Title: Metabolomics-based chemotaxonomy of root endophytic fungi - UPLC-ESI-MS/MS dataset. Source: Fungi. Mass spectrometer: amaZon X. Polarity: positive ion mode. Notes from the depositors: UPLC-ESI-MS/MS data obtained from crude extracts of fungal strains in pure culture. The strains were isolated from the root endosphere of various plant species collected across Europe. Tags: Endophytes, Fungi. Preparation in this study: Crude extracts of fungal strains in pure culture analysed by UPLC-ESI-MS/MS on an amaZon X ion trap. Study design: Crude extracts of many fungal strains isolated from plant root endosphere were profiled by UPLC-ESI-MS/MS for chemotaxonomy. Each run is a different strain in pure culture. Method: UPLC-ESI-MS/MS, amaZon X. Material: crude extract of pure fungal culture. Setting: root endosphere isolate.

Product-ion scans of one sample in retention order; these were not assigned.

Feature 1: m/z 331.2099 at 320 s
big peaks, above 20% of base peak: [232.9726, 313.0286]
mid-size peaks, 5-20%: [190.9823, 233.9938, 289.0582, 314.0616]

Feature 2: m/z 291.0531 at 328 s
big peaks, above 20% of base peak: [123.0418, 193.0032, 194.9749, 213.0395, 227.0438, 245.0423, 255.0394, 273.0562]
mid-size peaks, 5-20%: [167.0377, 168.9768, 181.0070, 189.0091, 205.0119, 216.9872, 229.1043, 231.0257, 247.0344, 271.0724]

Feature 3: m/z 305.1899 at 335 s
big peaks, above 20% of base peak: [241.0471, 247.0420, 259.0532, 269.0423, 287.0392]
mid-size peaks, 5-20%: [118.9730, 195.0490, 218.9877, 229.0217, 231.0305, 236.9702, 242.0376, 260.0408, 270.0277, 288.0443]
small peaks, below 5%: [109.0900, 207.0088, 276.9728]

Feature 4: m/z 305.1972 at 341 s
big peaks, above 20% of base peak: [241.0476, 259.0635, 269.0252, 287.0378]
mid-size peaks, 5-20%: [207.0066, 219.0080, 228.9954, 230.9993, 236.9633, 247.0040, 270.0699, 277.0587, 288.0349]
small peaks, below 5%: [242.0515, 243.0234, 285.0778]

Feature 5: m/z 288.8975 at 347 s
big peaks, above 20% of base peak: [121.0677, 271.0341]
mid-size peaks, 5-20%: [204.9940, 229.0297, 231.0104, 243.0777, 245.0316, 269.0476]
small peaks, below 5%: [122.0639, 192.9793, 246.9979]

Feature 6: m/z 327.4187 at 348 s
big peaks, above 20% of base peak: [124.0219, 209.0530, 217.0267, 246.8969, 268.9907, 269.9698, 271.0451, 285.0390, 288.9667, 291.9640, 297.8655, 305.3038, 307.2002, 308.0888, 309.0502, 310.0158, 317.0086, 318.1155]

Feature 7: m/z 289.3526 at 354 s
big peaks, above 20% of base peak: [121.0707, 271.0112]
mid-size peaks, 5-20%: [205.0178, 231.0210, 243.0237, 245.0228, 261.0984, 272.0302]
small peaks, below 5%: [199.0482, 233.0095, 247.0133, 253.0264]

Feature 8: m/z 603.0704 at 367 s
big peaks, above 20% of base peak: [313.0251, 314.0421]
mid-size peaks, 5-20%: [311.0448, 312.0448]

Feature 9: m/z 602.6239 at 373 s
big peaks, above 20% of base peak: [313.0405]
mid-size peaks, 5-20%: [310.9922, 314.0177, 345.0836]
small peaks, below 5%: [311.9816, 317.0291, 507.1570, 544.9766, 583.1108, 585.9906, 593.5844]

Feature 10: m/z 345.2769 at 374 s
big peaks, above 20% of base peak: [313.0684]
mid-size peaks, 5-20%: [190.9563, 314.0540]
small peaks, below 5%: [269.0504]

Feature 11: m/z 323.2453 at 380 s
big peaks, above 20% of base peak: [123.0494, 155.0501, 169.0329, 291.0339, 305.0399]
mid-size peaks, 5-20%: [151.0138, 169.9882, 173.0920, 220.9779, 247.0582, 249.0693, 273.0750, 292.0802, 306.0623]
small peaks, below 5%: [141.0257, 156.0901, 193.0885, 194.9730]

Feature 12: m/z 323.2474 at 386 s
big peaks, above 20% of base peak: [123.0238, 155.0768, 169.0137, 291.0817, 305.0744]
mid-size peaks, 5-20%: [141.1154, 173.1119, 194.9748, 220.9848, 249.0525, 263.0160, 273.0544]
small peaks, below 5%: [247.0430, 306.0121]

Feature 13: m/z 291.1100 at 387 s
big peaks, above 20% of base peak: [273.0733]
mid-size peaks, 5-20%: [123.0592, 167.0365, 193.0175, 194.9988, 227.1006, 231.0154, 245.0535, 247.0743, 255.0787, 271.0583, 274.0829]
small peaks, below 5%: [169.0771, 205.0459, 215.0359, 220.9740, 229.0580, 243.0110]

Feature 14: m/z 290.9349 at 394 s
big peaks, above 20% of base peak: [123.1271, 193.0131, 195.0128, 273.0475]
mid-size peaks, 5-20%: [151.0465, 167.0651, 169.0153, 189.0120, 204.9667, 213.0434, 221.0340, 227.0553, 231.0510, 245.0838, 247.0941, 249.0952, 254.9971, 274.0828]

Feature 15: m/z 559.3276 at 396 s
big peaks, above 20% of base peak: [541.1635, 542.1412]
mid-size peaks, 5-20%: [355.1819, 373.1701, 375.2179, 393.1498, 523.1273]
small peaks, below 5%: [374.1808, 391.2163, 414.0467, 524.1776, 543.1510]

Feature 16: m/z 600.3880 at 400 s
big peaks, above 20% of base peak: [455.0695]
mid-size peaks, 5-20%: [456.0906]
small peaks, below 5%: [291.0639]

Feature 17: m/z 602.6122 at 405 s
big peaks, above 20% of base peak: [313.0630, 455.1440]
mid-size peaks, 5-20%: [314.0292, 456.0591]

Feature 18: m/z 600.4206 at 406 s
big peaks, above 20% of base peak: [455.0999, 455.5462]
mid-size peaks, 5-20%: [291.0825, 456.0578]

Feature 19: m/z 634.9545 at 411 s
big peaks, above 20% of base peak: [438.0098, 536.0224, 537.0006]
mid-size peaks, 5-20%: [344.9980, 363.0282, 396.9559, 438.9643, 492.9849, 538.0170, 589.0508, 590.0900, 591.0844, 615.0605, 616.0177, 617.1059, 618.0660]
small peaks, below 5%: [347.0367, 535.0432]

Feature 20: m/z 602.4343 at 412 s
big peaks, above 20% of base peak: [311.0213, 313.0280]
mid-size peaks, 5-20%: [312.0384, 313.9948, 455.0694, 456.0428, 456.5524]
small peaks, below 5%: [315.0441]

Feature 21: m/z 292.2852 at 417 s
big peaks, above 20% of base peak: [123.0615, 125.0875, 169.0340, 193.0453, 194.9772, 273.0401, 275.0522]
mid-size peaks, 5-20%: [107.0723, 151.0118, 167.0132, 178.9690, 180.9868, 205.0053, 213.0636, 230.9767, 255.0571, 257.0546, 274.0839]

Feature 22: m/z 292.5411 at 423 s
big peaks, above 20% of base peak: [123.0821, 169.0037, 193.0207, 194.9977, 273.0540, 274.0505, 275.0719]
mid-size peaks, 5-20%: [125.1030, 151.0200, 167.0253, 181.0203, 205.0271, 213.0287, 221.0020, 227.0649, 231.0481, 245.0771, 255.0566]

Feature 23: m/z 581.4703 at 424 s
big peaks, above 20% of base peak: [423.0811, 441.1004, 511.1445, 563.1554, 564.1390]
mid-size peaks, 5-20%: [249.0676, 353.0400, 371.1212, 389.1656, 424.1171, 465.1077, 467.0465, 483.0234, 493.1058, 512.0854, 537.1559, 545.1426]
small peaks, below 5%: [539.1390]

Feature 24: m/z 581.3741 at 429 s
big peaks, above 20% of base peak: [465.1182, 467.1084, 483.0953, 563.1508, 564.1182]
mid-size peaks, 5-20%: [275.0721, 371.1373, 389.1364, 413.1254, 423.1023, 424.1907, 441.1329, 466.1308, 468.0979, 484.0728, 511.1185, 545.1345, 561.1541]

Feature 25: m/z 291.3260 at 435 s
big peaks, above 20% of base peak: [123.1104, 192.9909, 195.0110, 273.0603]
mid-size peaks, 5-20%: [151.0288, 166.9890, 169.0368, 194.0028, 205.0332, 213.0514, 220.9912, 227.0688, 231.0440, 245.0404, 247.0952, 249.0329, 255.0377, 274.0154]

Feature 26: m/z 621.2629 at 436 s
big peaks, above 20% of base peak: [603.0961, 604.1028]
mid-size peaks, 5-20%: [453.1853, 505.0895, 523.0792, 585.0734, 602.1288, 605.1321]

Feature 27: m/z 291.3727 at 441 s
big peaks, above 20% of base peak: [123.0669, 167.0079, 193.0005, 194.9973, 227.0760, 273.0753]
mid-size peaks, 5-20%: [151.0208, 169.0627, 188.9747, 194.0329, 204.9944, 213.0855, 221.0039, 231.0591, 245.0828, 249.1417, 255.0535, 274.0650]

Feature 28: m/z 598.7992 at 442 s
big peaks, above 20% of base peak: [291.0615, 457.1023, 481.0966, 483.0752, 553.2197, 579.1188, 580.1287, 581.1049]
mid-size peaks, 5-20%: [247.1014, 289.0304, 309.0007, 413.1158, 429.1585, 439.0718, 484.0547, 499.1312, 563.1145, 582.1793]

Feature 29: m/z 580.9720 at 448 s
big peaks, above 20% of base peak: [423.1197, 467.0515, 483.0807, 561.1558, 563.1385, 564.1578]
mid-size peaks, 5-20%: [249.1031, 273.0324, 371.1503, 413.1146, 424.1196, 441.0828, 449.0403, 465.1205, 468.0595, 509.1304, 511.0953, 562.1515]

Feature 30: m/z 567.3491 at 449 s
big peaks, above 20% of base peak: [373.1815, 531.1571, 549.1470, 550.1764]
mid-size peaks, 5-20%: [355.1418, 374.1553, 490.0009, 503.2147, 505.1432, 507.0855, 520.8745, 521.1982, 523.0776, 529.9917, 532.1035, 534.0219, 548.2133, 551.1282]

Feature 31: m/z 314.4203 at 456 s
big peaks, above 20% of base peak: [250.2123, 268.2387, 269.2718, 296.2204]
mid-size peaks, 5-20%: [195.1235, 233.1653, 251.1036, 255.1433, 257.1732, 295.1841, 297.2914, 297.9032]
small peaks, below 5%: [122.9760, 198.1155, 207.1172, 219.9594, 268.9897, 270.2714]

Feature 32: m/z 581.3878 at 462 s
big peaks, above 20% of base peak: [291.0584, 413.1412, 563.1440, 564.1102]
mid-size peaks, 5-20%: [193.0349, 273.0587, 292.0425, 371.1238, 372.1190, 389.1531, 414.1701, 423.1181, 441.0896, 467.0885, 483.0797, 493.0529, 511.0707, 545.1494]

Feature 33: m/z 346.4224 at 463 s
big peaks, above 20% of base peak: [328.2326, 329.2699]
mid-size peaks, 5-20%: [282.2680, 310.2711]

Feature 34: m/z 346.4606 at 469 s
big peaks, above 20% of base peak: [326.2382, 327.2235, 328.2380]
mid-size peaks, 5-20%: [280.2591, 281.2529, 282.2365, 283.2357, 298.2645, 299.2215, 310.2788, 329.2093]
small peaks, below 5%: [300.2869, 309.2509, 313.0024]

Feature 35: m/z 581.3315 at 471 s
big peaks, above 20% of base peak: [291.0237, 413.1479, 483.1007, 563.1435, 564.1241]
mid-size peaks, 5-20%: [220.9766, 273.0760, 371.1443, 414.1468, 467.0253, 484.1130, 493.0171, 494.1198, 511.0800, 539.0898, 545.0782, 546.1487, 562.0797]

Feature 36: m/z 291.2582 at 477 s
big peaks, above 20% of base peak: [123.0763, 193.0227, 194.9576, 273.0461]
mid-size peaks, 5-20%: [151.0415, 167.0087, 169.0359, 189.0129, 205.0363, 213.0555, 220.9605, 227.0445, 229.1145, 231.0577, 245.0342, 249.1205, 255.0878, 274.0856]

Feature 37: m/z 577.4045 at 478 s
big peaks, above 20% of base peak: [357.1880, 385.1238, 437.1031, 479.0725, 559.1016, 560.1135]
mid-size peaks, 5-20%: [257.1076, 339.1365, 386.1083, 419.0823, 438.0784, 463.0802, 477.1219, 481.0793, 507.0568, 531.1151, 541.1093, 561.0687]

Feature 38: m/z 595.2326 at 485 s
big peaks, above 20% of base peak: [381.1322, 399.1308, 409.1151, 427.1187, 563.1677, 577.0887, 578.0925]
mid-size peaks, 5-20%: [259.1362, 353.1434, 371.1755, 382.1552, 400.0857, 428.1394, 437.1220, 455.0661, 497.0741, 559.0534, 564.1183]

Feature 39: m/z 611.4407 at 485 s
big peaks, above 20% of base peak: [411.1210, 471.0353, 513.0432, 593.1000, 594.1299, 595.0946]
mid-size peaks, 5-20%: [272.9967, 289.0012, 321.1050, 348.8324, 349.0056, 453.0756, 472.0321, 489.0037, 514.1010, 565.1039, 569.0814, 577.1755]

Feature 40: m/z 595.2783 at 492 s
big peaks, above 20% of base peak: [220.9754, 427.1527, 559.1257, 577.1066, 578.1190]
mid-size peaks, 5-20%: [202.9919, 367.0267, 381.1190, 399.1435, 409.0607, 437.1116, 455.1166, 479.1201, 497.0723, 560.1305, 563.1307, 576.1643, 579.1381]

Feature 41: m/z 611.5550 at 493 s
big peaks, above 20% of base peak: [273.0781, 287.0019, 291.0936, 305.1035, 409.1057, 427.1464, 445.1125, 471.0735, 513.0303, 575.1264, 593.0878, 594.0853, 595.1046]
mid-size peaks, 5-20%: [259.1177, 303.0353, 321.0977, 453.0370, 592.0997]

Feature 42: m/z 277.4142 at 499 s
big peaks, above 20% of base peak: [121.0910, 149.0934, 161.0807, 175.0761, 207.0917, 217.1581, 221.0878, 231.1367, 241.1565, 259.1370]
mid-size peaks, 5-20%: [133.0716, 135.0887, 147.1650, 163.1100, 171.0312, 189.0966, 193.0919, 260.1086]

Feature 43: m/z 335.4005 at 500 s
big peaks, above 20% of base peak: [317.1458]
mid-size peaks, 5-20%: [264.2477, 318.1635]

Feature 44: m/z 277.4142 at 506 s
big peaks, above 20% of base peak: [135.1153, 146.9924, 149.0601, 161.0775, 163.1435, 175.0897, 185.1183, 189.0839, 193.0528, 203.0556, 207.0990, 217.1263, 221.1614, 231.2042, 241.1472, 259.1205, 260.1624]
mid-size peaks, 5-20%: [133.0876]

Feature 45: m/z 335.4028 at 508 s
big peaks, above 20% of base peak: [317.1589]
mid-size peaks, 5-20%: [225.9597, 229.0673, 271.8369, 273.7106, 277.0863, 286.6891, 289.2719, 290.1902, 294.9592, 295.8241, 300.0555, 315.0449, 318.1782, 319.0984, 320.1031]
small peaks, below 5%: [182.0215, 255.2026]

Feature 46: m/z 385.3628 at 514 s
big peaks, above 20% of base peak: [245.0337, 261.0667, 287.0913, 291.0955, 315.0733, 339.1975, 343.1582, 349.2208, 367.2105]
mid-size peaks, 5-20%: [161.0650, 201.0603, 217.2069, 263.1277, 288.9941, 311.1043, 321.2402, 325.0662, 368.2393]

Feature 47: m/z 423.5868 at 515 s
big peaks, above 20% of base peak: [251.1765, 277.1017, 313.0108, 369.0818, 395.2867, 404.1324, 405.1866, 406.1787, 407.0893]
mid-size peaks, 5-20%: [157.0292, 223.0090, 249.1074, 257.0732, 293.1505, 351.1685, 363.1307, 377.2016, 387.2471]

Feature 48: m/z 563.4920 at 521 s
big peaks, above 20% of base peak: [273.0529, 353.0929, 371.1266, 423.0450, 475.0396, 493.1073, 494.0614, 545.1245, 546.1041]
mid-size peaks, 5-20%: [203.0558, 231.1310, 247.0136, 248.9922, 275.0375, 371.9993, 465.1050, 476.1100, 547.1993]

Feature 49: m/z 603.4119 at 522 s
big peaks, above 20% of base peak: [585.1302, 586.1199]
mid-size peaks, 5-20%: [435.1463, 541.1732, 559.1503, 587.1505]
small peaks, below 5%: [297.3043, 436.1283]

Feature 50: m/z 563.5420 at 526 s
big peaks, above 20% of base peak: [371.1301, 372.1149, 475.0575, 493.0731, 545.1620, 546.1503]
mid-size peaks, 5-20%: [203.1108, 249.0916, 273.0659, 275.0886, 303.0303, 353.0667, 423.1121, 476.0918, 494.0728]
small peaks, below 5%: [247.1241, 255.0695, 547.1520]

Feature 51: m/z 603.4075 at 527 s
big peaks, above 20% of base peak: [435.1262, 541.1652, 559.1460, 585.1154, 586.0690]
mid-size peaks, 5-20%: [393.1220, 436.1192, 542.1770, 560.1512, 587.1412]
small peaks, below 5%: [481.1235, 507.0487, 543.0582]

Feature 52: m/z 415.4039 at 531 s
big peaks, above 20% of base peak: [119.0668, 295.0551]
mid-size peaks, 5-20%: [120.0956, 127.0669, 133.0978, 247.1028, 259.0475, 277.0651, 279.0776, 397.1180]
small peaks, below 5%: [150.9919, 353.2004, 395.2787]

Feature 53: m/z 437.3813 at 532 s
big peaks, above 20% of base peak: [303.0327]
mid-size peaks, 5-20%: [227.1035, 267.1089, 304.0642, 377.1937, 418.1442, 419.1856, 420.2056]
small peaks, below 5%: [213.1136, 225.0164, 237.0381, 247.2223, 283.0244, 284.1281, 285.0356, 367.0218, 407.1789, 421.2536]

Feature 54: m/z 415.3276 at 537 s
big peaks, above 20% of base peak: [119.0645, 295.0997]
mid-size peaks, 5-20%: [120.1228, 127.0150, 133.0637, 144.9846, 258.9262, 277.0223, 279.0793, 395.2035, 397.1028]
small peaks, below 5%: [115.1362, 246.8977, 398.1475]

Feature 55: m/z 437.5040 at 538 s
big peaks, above 20% of base peak: [225.1420, 283.1045, 285.1242, 303.0500, 393.2271, 403.2524, 418.2000, 420.1914, 421.2304]
mid-size peaks, 5-20%: [227.1429, 241.1294, 244.0961, 265.1560, 293.1197, 295.1587, 365.1724, 375.2775, 402.1613]

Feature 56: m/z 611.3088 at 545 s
big peaks, above 20% of base peak: [453.0474, 471.0229, 471.9789, 513.0503, 593.0963, 594.2076]
mid-size peaks, 5-20%: [291.0810, 302.9443, 348.9835, 460.1845, 489.0238, 514.0911, 574.0588, 575.0580, 577.1332, 592.0751, 592.4042, 595.1516]

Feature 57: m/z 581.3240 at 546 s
big peaks, above 20% of base peak: [291.0711, 305.0698, 375.1384, 425.1029, 563.0974]
mid-size peaks, 5-20%: [255.0859, 273.0591, 349.0853, 376.1529, 413.1487, 441.0819, 442.0837, 483.0602, 562.1681, 564.0496]
small peaks, below 5%: [542.9468, 564.9926, 571.0797]

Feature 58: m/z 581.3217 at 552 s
big peaks, above 20% of base peak: [305.1130, 349.1296, 375.1487, 425.1655, 441.1589, 544.2689, 562.2264, 563.1589, 564.0836]
mid-size peaks, 5-20%: [290.9578, 413.1851, 493.0764, 494.1005, 517.1667, 517.9591, 539.0249, 540.0201, 545.1617]

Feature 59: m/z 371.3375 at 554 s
big peaks, above 20% of base peak: [186.1977, 221.9414, 259.2228, 268.2050, 277.2166, 282.2058, 294.1957, 295.2387, 299.0276, 300.0093, 318.2339, 325.1598, 336.2327, 341.0600, 351.2674, 352.1854, 352.9789, 354.1631]

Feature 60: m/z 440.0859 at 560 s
big peaks, above 20% of base peak: [404.1554, 420.1707, 422.2071, 423.1847]
mid-size peaks, 5-20%: [172.0736, 225.1258, 226.1479, 227.1323, 241.1122, 251.1714, 252.0666, 269.1692, 281.0842, 405.2044, 421.1901]
small peaks, below 5%: [154.0045, 239.2104, 402.1609]

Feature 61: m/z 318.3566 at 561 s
big peaks, above 20% of base peak: [282.2608, 300.2365, 301.2636]
mid-size peaks, 5-20%: [265.2205, 270.2494, 283.2014, 298.3723]
small peaks, below 5%: [123.1662, 210.9501, 252.2367, 264.2738, 271.2345, 299.0316]

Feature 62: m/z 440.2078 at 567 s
big peaks, above 20% of base peak: [422.1812, 423.1721]
mid-size peaks, 5-20%: [172.0490, 225.1892, 227.1368, 239.1535, 251.1363, 252.1020, 269.1489, 403.2036, 404.1711, 405.1686, 420.1931, 421.2567]
small peaks, below 5%: [154.0959, 196.0463, 226.0527, 228.1860]

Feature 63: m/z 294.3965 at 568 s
big peaks, above 20% of base peak: [259.2668, 264.2515, 276.2516, 277.1844]
mid-size peaks, 5-20%: [105.0917, 109.0585, 119.0624, 121.1436, 133.0847, 137.0391, 147.1195, 161.0719, 163.1529, 167.1669, 175.1016, 241.2133, 265.2713, 274.0883]

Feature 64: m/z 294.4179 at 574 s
big peaks, above 20% of base peak: [275.1551]
mid-size peaks, 5-20%: [239.1687, 257.1882, 276.1613]
small peaks, below 5%: [151.0434, 159.0742, 264.2028]

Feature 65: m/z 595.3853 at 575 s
big peaks, above 20% of base peak: [367.1083, 409.0975, 427.0883, 577.1262, 578.0442]
mid-size peaks, 5-20%: [368.1213, 391.1857, 409.2804, 410.1122, 427.2011, 428.1769, 457.9791, 531.1995, 535.0625, 541.1327, 559.0555, 575.9001, 576.2528]

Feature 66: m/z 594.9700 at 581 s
big peaks, above 20% of base peak: [303.0780, 453.1195, 575.1369, 577.0945, 578.0992]
mid-size peaks, 5-20%: [285.0050, 291.0655, 304.0677, 305.0979, 409.1337, 425.1010, 427.0750, 471.1046, 495.1422, 497.0379, 559.0574, 576.0634, 576.2550]

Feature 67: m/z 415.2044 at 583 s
big peaks, above 20% of base peak: [131.0530, 163.1107, 245.0737, 279.1443, 300.9923, 301.1984, 308.0775, 310.0768, 331.0440, 353.9531, 354.2759, 363.9595, 373.9592, 383.0530, 395.2903, 396.1608, 405.3040, 413.3068]

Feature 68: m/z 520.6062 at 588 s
big peaks, above 20% of base peak: [184.0158, 502.2758]
mid-size peaks, 5-20%: [503.3035]
small peaks, below 5%: [185.0498, 504.2391]

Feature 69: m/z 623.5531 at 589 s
big peaks, above 20% of base peak: [369.0877, 423.1854, 477.1585, 495.2278, 551.1732, 569.1890]
mid-size peaks, 5-20%: [295.0924, 351.1308, 424.1394, 441.1282, 526.1468, 552.1873, 570.1437, 592.0225]
small peaks, below 5%: [379.2407, 479.1439, 497.9005, 571.1259]

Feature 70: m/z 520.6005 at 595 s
big peaks, above 20% of base peak: [184.0385, 502.2983, 503.2686]
small peaks, below 5%: [504.2685]

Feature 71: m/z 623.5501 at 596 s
big peaks, above 20% of base peak: [312.9932, 349.0494, 369.1071, 419.1461, 423.1520, 477.2027, 494.0950, 495.1467, 495.3212, 507.1418, 551.1755, 552.1350, 569.1398, 576.0039, 604.2166, 605.0615, 606.2006, 606.3719]

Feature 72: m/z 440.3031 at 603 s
big peaks, above 20% of base peak: [227.1858, 422.2049, 423.1842]
mid-size peaks, 5-20%: [172.0349, 225.1678, 226.0713, 251.1438, 252.0544, 269.1594, 404.1955, 405.1771, 420.1584, 421.2204]
small peaks, below 5%: [185.0719, 234.0435, 239.2130, 270.1858, 277.1263]

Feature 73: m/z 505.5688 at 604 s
big peaks, above 20% of base peak: [299.1270, 349.1324, 488.1878]
mid-size peaks, 5-20%: [255.0710, 300.1605, 305.0281, 335.1514, 337.1927, 348.1161, 350.1126, 351.1428, 420.1133, 444.1180, 469.2553, 486.0895, 486.3878, 487.2592, 489.0063]

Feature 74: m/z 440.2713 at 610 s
big peaks, above 20% of base peak: [227.1820, 404.1865, 422.2278, 423.1804]
mid-size peaks, 5-20%: [154.0423, 172.0285, 225.1356, 226.0261, 228.1374, 251.1591, 269.1600, 420.1585, 421.2589]
small peaks, below 5%: [173.1338, 196.0045, 241.1136, 270.1185, 405.1217]
